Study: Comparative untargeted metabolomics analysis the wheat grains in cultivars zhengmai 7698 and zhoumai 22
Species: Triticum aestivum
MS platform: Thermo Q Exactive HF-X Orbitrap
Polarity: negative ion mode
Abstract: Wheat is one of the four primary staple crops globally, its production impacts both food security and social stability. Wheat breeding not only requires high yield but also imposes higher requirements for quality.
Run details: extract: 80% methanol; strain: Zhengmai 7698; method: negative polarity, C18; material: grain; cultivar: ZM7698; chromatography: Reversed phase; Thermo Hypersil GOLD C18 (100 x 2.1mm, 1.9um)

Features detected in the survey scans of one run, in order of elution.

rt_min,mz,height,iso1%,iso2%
9.95,265.1479,4.6e6,-,-
9.95,354.3011,4.1e6,21,-
9.95,318.9519,1.7e6,-,-
9.95,472.3147,1.6e6,-,-
9.96,442.8941,2.1e6,-,-
9.96,475.3640,1.5e6,-,-
9.96,470.2573,1.1e6,-,-
9.97,552.5001,3.4e6,-,-
9.97,959.1066,1.8e6,-,-
9.97,609.5103,1.4e6,-,-
9.97,390.3459,1.3e6,-,-
9.97,323.2586,1.2e6,-,-
9.97,817.1160,1.1e6,-,-
9.98,755.1456,8.0e6,34,-
9.98,823.1330,5.8e6,38,-
9.98,279.2564,5.2e6,-,-
9.98,279.1991,4.8e6,-,-
9.98,429.3007,4.4e6,25,-
9.98,419.3529,3.3e6,33,-
9.98,891.1203,3.0e6,32,-
9.98,701.4846,2.5e6,40,-
9.98,1057.3675,2.5e6,46,-
9.98,280.2179,2.5e6,-,-
9.98,678.6045,2.3e6,46,-
9.98,1060.7962,2.1e6,84,62
9.98,613.1531,2.0e6,-,-
9.98,393.2131,2.0e6,34,-
9.98,681.1408,1.6e6,-,-
9.98,553.2704,1.6e6,-,-
9.98,609.5578,1.3e6,48,-
9.98,749.1283,1.2e6,-,-
9.98,555.3899,1.0e6,-,-
9.98,221.6113,1.0e6,-,-
9.99,853.4053,7.5e6,-,-
9.99,921.3929,5.2e6,-,-
9.99,325.2748,5.1e6,28,-
9.99,989.3798,3.4e6,47,-
9.99,477.1782,2.8e6,-,-
9.99,545.1661,2.3e6,-,-
9.99,601.3958,1.8e6,-,-
9.99,787.4246,1.7e6,-,-
9.99,112.9817,1.7e6,-,-
9.99,1223.6145,1.4e6,79,-
9.99,469.2501,1.3e6,-,-
9.99,1125.3539,1.1e6,58,-
10.00,842.6732,6.4e6,56,16
10.00,379.1582,4.0e6,34,-
10.00,381.3741,1.2e6,-,-
10.00,1219.8427,1.2e6,78,-
10.00,541.1543,1.1e6,-,-
10.01,409.1908,7.6e6,25,-
10.01,559.4731,7.3e6,33,-
10.01,1033.7926,4.8e6,67,33
10.01,571.4977,3.9e6,45,31
10.01,1155.6268,2.5e6,62,35
10.01,1050.8558,2.3e6,67,29
10.01,711.4137,1.7e6,50,-
10.01,221.6056,1.3e6,-,-
10.01,278.7756,1.2e6,-,-
10.01,355.2856,1.1e6,-,-
10.02,1019.6526,7.9e6,57,18
10.02,951.6650,7.5e6,60,18
10.02,800.5620,6.3e6,40,-
10.02,883.6777,5.8e6,55,16
10.02,1087.6397,4.7e6,53,23
10.02,299.2588,4.3e6,19,-
10.02,497.3640,3.7e6,30,-
10.02,337.1919,3.2e6,19,34
10.02,1253.8858,3.2e6,79,25
10.02,854.4088,3.2e6,29,-
10.02,643.4260,3.1e6,39,-
10.02,1321.8738,2.5e6,78,39
10.02,814.6418,2.4e6,60,-
10.02,1389.8609,1.7e6,73,28
10.02,529.3746,1.7e6,-,-
10.02,365.3054,1.4e6,-,-
10.02,536.5244,1.3e6,-,-
10.02,669.3286,1.3e6,55,-
10.02,1185.8982,1.3e6,87,47
10.02,591.4084,1.2e6,-,-
10.02,888.6783,1.2e6,66,-
10.03,815.7618,7.6e6,56,20
10.03,425.2576,4.5e6,23,-
10.03,686.5215,2.7e6,46,-
10.03,922.3963,2.3e6,26,-
10.03,405.1786,1.3e6,-,-
10.04,535.5210,2.3e6,-,-
10.04,401.2907,1.3e6,-,-
10.04,1291.6008,1.3e6,55,-
10.05,367.3217,1.8e6,29,-
10.08,313.2750,3.2e6,19,-
10.08,1007.5892,2.4e6,83,25
10.09,959.1075,1.7e6,30,-
10.10,554.3465,3.1e6,32,-
10.10,665.2925,1.9e6,33,-
10.11,121.0283,6.4e6,-,-
10.11,494.3254,1.5e6,-,-
10.12,592.3628,2.1e6,32,-
10.12,433.3324,1.4e6,41,-
10.12,532.3412,1.1e6,-,-
